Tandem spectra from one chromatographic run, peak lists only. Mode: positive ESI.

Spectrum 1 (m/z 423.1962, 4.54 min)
strong (>30%): 280.1300
medium (5-30%): 167.0360 185.0483 213.0461 281.1331
weak (<5%): 195.0345 308.1261

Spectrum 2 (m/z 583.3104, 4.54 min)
strong (>30%): 437.1873
medium (5-30%): 116.0395 183.1276 211.1242 326.1960 438.1909 459.2199 487.2159 515.2136
weak (<5%): 70.0270

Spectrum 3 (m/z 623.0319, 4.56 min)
strong (>30%): 477.9847 540.0032 558.0139 623.0320
medium (5-30%): 331.9445 393.9632 413.9704 415.9658 455.9817 475.9896

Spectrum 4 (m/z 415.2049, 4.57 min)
strong (>30%): 119.0551
medium (5-30%): 91.0192 107.0530 120.0589 135.0519
weak (<5%): 190.0320 384.2519

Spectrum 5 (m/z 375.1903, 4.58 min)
strong (>30%): 343.1627 358.1866 375.1899
medium (5-30%): 179.0297 211.0589 302.1211 319.1242 344.1659 359.1900 360.1866

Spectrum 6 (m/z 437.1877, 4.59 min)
strong (>30%): 397.1730 437.1870
medium (5-30%): 398.1767 415.1857
weak (<5%): 416.1877

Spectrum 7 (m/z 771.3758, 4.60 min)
strong (>30%): 397.1732
medium (5-30%): 398.1764 399.1718 415.1852 416.1862

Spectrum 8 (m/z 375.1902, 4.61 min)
strong (>30%): 343.1622 358.1866 375.1898
medium (5-30%): 179.0300 211.0583 302.1208 319.1249 344.1659 359.1899 360.1874

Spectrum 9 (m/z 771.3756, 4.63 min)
strong (>30%): 397.1733
medium (5-30%): 398.1767 399.1732 415.1838 416.1891

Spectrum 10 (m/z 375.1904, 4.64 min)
strong (>30%): 343.1624 358.1867 375.1900
medium (5-30%): 179.0301 211.0589 302.1214 319.1240 344.1653 359.1898 360.1875

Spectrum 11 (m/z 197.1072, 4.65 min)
strong (>30%): 70.0260 98.0256 124.0822 154.0471 197.1068
medium (5-30%): 72.0422 100.0431 141.1111 153.0396 169.1089

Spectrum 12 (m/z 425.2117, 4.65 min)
strong (>30%): 185.0485 213.0464 266.1132 280.1302
medium (5-30%): 130.9729 148.9850 167.0354 212.0616 267.1168 281.1349

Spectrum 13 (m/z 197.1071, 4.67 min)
strong (>30%): 70.0267 98.0260 124.0826 154.0473 169.1099 197.1071
medium (5-30%): 72.0425 100.0426 141.1114 153.0395

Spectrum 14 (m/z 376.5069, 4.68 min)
strong (>30%): 130.9729 148.9860 223.0301 343.1629 358.1873 359.1900
medium (5-30%): 84.0421 211.0588 211.1255 319.1265

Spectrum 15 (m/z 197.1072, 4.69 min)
strong (>30%): 70.0268 98.0266 124.0817 154.0476 169.1082
medium (5-30%): 72.0417 100.0424 141.1109 153.0387 197.1069

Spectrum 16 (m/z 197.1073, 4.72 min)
strong (>30%): 70.0267 91.0199 98.0260 105.0009 119.0186 124.0828 154.0480 169.1080 197.1069
medium (5-30%): 72.0418

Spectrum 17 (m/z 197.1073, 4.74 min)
strong (>30%): 70.0263 98.0267 124.0822 154.0473 197.1059
medium (5-30%): 91.0203 105.0000 119.0185 153.0393 169.1084

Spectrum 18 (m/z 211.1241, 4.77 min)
strong (>30%): 70.0264 98.0261 114.0593 138.0995 154.0477 183.1271 211.1246
medium (5-30%): 86.0607 153.0410 155.1285

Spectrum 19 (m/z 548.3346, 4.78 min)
strong (>30%): 177.0096 352.2761 413.2749 441.2732
medium (5-30%): 130.0204 263.2202 310.2450 338.2399 530.3232 545.3423

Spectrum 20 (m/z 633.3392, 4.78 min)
strong (>30%): 280.1301 308.1265
medium (5-30%): 183.1267 185.0487 211.1243 229.1360 281.1338 309.1310 326.1948

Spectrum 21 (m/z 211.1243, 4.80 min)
strong (>30%): 70.0260 98.0258 114.0597 138.0996 154.0480 183.1261 211.1231
medium (5-30%): 72.0058 86.0608 153.0404

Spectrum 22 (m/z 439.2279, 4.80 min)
strong (>30%): 280.1296
medium (5-30%): 167.0363 185.0484 195.0334 212.0620 213.0453 262.1177 281.1324 437.1873
weak (<5%): 308.1267

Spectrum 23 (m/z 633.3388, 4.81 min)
strong (>30%): 280.1301 308.1266
medium (5-30%): 183.1271 211.1248 281.1329 309.1278
weak (<5%): 213.0450 326.1900

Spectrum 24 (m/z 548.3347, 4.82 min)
strong (>30%): 177.0096 352.2752 545.3439
medium (5-30%): 131.0168 263.2206 310.2439 338.2409 413.2778 441.2757 530.3238

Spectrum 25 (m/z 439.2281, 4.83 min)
strong (>30%): 280.1296
medium (5-30%): 167.0357 185.0488 186.0519 195.0337 212.0640 213.0463 262.1204 281.1339 437.1875

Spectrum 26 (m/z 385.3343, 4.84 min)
strong (>30%): 84.0448 129.0727 130.0583 147.0860
medium (5-30%): 130.9707 131.0607 148.9848 166.9973 341.3047 385.3334

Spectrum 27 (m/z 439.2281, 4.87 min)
strong (>30%): 185.0483 280.1299 437.1855
medium (5-30%): 167.0361 212.0614 213.0465 262.1223 281.1343 303.1081

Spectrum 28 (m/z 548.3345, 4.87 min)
strong (>30%): 177.0089 338.2408 545.3372
medium (5-30%): 130.0210 263.2238 310.2471 352.2760 413.2747 441.2711 475.1992

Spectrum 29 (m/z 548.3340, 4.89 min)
strong (>30%): 161.9984 177.0097 229.1371 441.2766 475.1995 545.3441 546.3481
medium (5-30%): 211.1260 245.1137 530.3239

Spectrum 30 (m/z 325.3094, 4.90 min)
strong (>30%): 308.2828
medium (5-30%): 95.0501 130.9739 185.0456 238.0941 309.2890
weak (<5%): 135.0881

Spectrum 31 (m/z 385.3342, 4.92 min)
strong (>30%): 84.0446 130.0578
medium (5-30%): 85.0470 110.0391 129.0726 131.0584 147.0862 148.9856 322.2999 385.3368

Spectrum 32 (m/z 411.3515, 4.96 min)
strong (>30%): 84.0445 129.0735 130.0576 147.0861 411.3502
medium (5-30%): 81.0341 85.0478 131.0620 153.0763 215.1173

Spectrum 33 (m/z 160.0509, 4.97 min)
strong (>30%): 130.0362 160.0505
medium (5-30%): 83.9796 92.9862 112.9591 115.0227 117.0271 131.0402 132.0530 143.0465

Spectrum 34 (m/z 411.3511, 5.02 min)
strong (>30%): 84.0447 129.0731 130.0569 147.0857
medium (5-30%): 131.0613 148.0882 153.0764 169.1101 215.1182 411.3482

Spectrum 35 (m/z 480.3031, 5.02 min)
strong (>30%): 339.2776 340.2825
medium (5-30%): 81.0357 95.0520 109.0683 121.0710 130.9705 135.0895 148.9838 183.1264

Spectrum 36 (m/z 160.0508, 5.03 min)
strong (>30%): 130.0370 143.0455 160.0503
medium (5-30%): 83.9780 92.9875 115.0225 117.0284 120.0242 131.0413 132.0518

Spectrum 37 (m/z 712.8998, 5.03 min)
strong (>30%): 86.0604 129.0728 176.0147 201.1030 231.0617 247.0591 302.1078 417.1373
medium (5-30%): 229.1002 258.0919

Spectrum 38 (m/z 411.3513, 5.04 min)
strong (>30%): 84.0447 130.0569
medium (5-30%): 85.0476 129.0733 147.0858 348.3159 409.2982 411.3491
weak (<5%): 121.0708 131.0610

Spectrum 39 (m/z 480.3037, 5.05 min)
strong (>30%): 339.2790 340.2823
medium (5-30%): 97.0676 121.0693 308.2833
weak (<5%): 93.0355 135.0880 265.2377

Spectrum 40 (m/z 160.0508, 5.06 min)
strong (>30%): 130.0365 132.0506 160.0502
medium (5-30%): 92.9850 115.0247 116.0272 117.0278 131.0422 142.0365 143.0456

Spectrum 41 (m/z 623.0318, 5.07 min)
strong (>30%): 477.9847 540.0037 558.0148 623.0317
medium (5-30%): 331.9425 393.9634 413.9698 415.9653 455.9820 475.9909

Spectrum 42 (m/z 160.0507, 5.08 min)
strong (>30%): 130.0363 143.0458 160.0512
medium (5-30%): 92.9856 115.0223 116.0263 117.0266 131.0377 132.0513 158.0329

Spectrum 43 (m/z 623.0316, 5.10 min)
strong (>30%): 477.9845 540.0038 558.0150 623.0311
medium (5-30%): 331.9435 393.9628 413.9703 415.9664 455.9815 475.9903

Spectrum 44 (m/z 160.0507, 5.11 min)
strong (>30%): 130.0364 143.0443 160.0514
medium (5-30%): 82.9450 92.9863 115.0233 117.0258 131.0428 132.0525 142.0371

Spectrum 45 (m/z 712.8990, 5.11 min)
strong (>30%): 86.0611 194.9816 201.1030 231.0621 247.0580 302.1031 417.1340
medium (5-30%): 129.0740 176.0132 258.0916

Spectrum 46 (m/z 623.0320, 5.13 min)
strong (>30%): 477.9845 540.0035 558.0143 623.0310
medium (5-30%): 331.9431 393.9625 413.9702 415.9654 455.9826 475.9888

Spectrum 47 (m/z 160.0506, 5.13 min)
strong (>30%): 130.0358
medium (5-30%): 92.9861 111.9964 115.0240 117.0258 130.9716 131.0404 132.0524 143.0460 160.0507

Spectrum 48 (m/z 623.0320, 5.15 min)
strong (>30%): 477.9854 540.0035 558.0152 623.0315
medium (5-30%): 331.9440 393.9630 413.9707 415.9654 455.9823 475.9890

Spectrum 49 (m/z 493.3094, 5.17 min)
strong (>30%): 493.3096
medium (5-30%): 70.0262 129.0743 130.9745 136.0492 171.0408 229.1340 491.2997
weak (<5%): 155.0455 491.2460

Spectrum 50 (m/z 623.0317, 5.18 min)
strong (>30%): 477.9844 540.0043 558.0136 623.0318
medium (5-30%): 331.9421 393.9626 413.9702 415.9660 455.9820 475.9889

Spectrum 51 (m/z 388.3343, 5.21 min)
strong (>30%): 132.0727 283.2499
medium (5-30%): 88.0408 114.0591 115.0034 130.9734 148.9842 150.0860 284.2506 388.3343

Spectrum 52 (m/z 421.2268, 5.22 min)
strong (>30%): 130.9731 148.9857 166.9964 221.0383 321.1323 419.1749 421.2222
medium (5-30%): 70.0262 112.9597 146.9539

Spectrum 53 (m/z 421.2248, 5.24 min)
strong (>30%): 130.9729 146.9547 148.9860 166.9988 321.1320 421.2257
medium (5-30%): 112.9586 211.1224 221.0390 393.9650

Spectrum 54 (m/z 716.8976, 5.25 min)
strong (>30%): 176.0130 194.9810 201.1031 231.0617 247.0573 433.1287
medium (5-30%): 86.0600 129.0725 286.1295 577.5134

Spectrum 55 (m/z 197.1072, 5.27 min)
strong (>30%): 70.0265 98.0265 124.0823 154.0477 169.1097 197.1073
medium (5-30%): 72.0424 137.0415 141.1102 153.0396

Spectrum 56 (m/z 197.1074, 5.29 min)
strong (>30%): 70.0269 98.0267 124.0828 154.0475 169.1101 197.1067
medium (5-30%): 72.0424 100.0425 141.1128 155.0496

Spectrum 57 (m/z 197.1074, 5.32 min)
strong (>30%): 70.0265 98.0264 124.0814 154.0476
medium (5-30%): 72.0422 137.0422 141.1116 153.0397 169.1091 197.1081

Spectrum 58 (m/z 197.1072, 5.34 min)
strong (>30%): 70.0258 98.0261 154.0479 197.1067
medium (5-30%): 72.0425 124.0839 141.1113 152.0809 153.0425 169.1084

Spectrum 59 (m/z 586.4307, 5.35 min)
strong (>30%): 144.0385
medium (5-30%): 96.0114 126.0247 145.0419 304.2164 322.2260 323.2303 352.2388 370.2494 371.2532

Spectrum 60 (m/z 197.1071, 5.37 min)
strong (>30%): 70.0261 98.0265 124.0818 154.0475 169.1097 197.1068
medium (5-30%): 72.0425 111.9974 141.1101 153.0376

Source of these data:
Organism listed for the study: Skin microbe isolates
Mass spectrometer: impact HD
Preparation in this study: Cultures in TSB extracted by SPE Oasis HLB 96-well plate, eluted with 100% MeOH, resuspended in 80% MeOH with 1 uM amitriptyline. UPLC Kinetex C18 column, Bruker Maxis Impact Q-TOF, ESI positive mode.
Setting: human skin isolate
Medium: TSB
Material: culture extract of skin isolate
Extract: SPE HLB, 100% MeOH elution
Project: Human Skin Microbiome Isolates
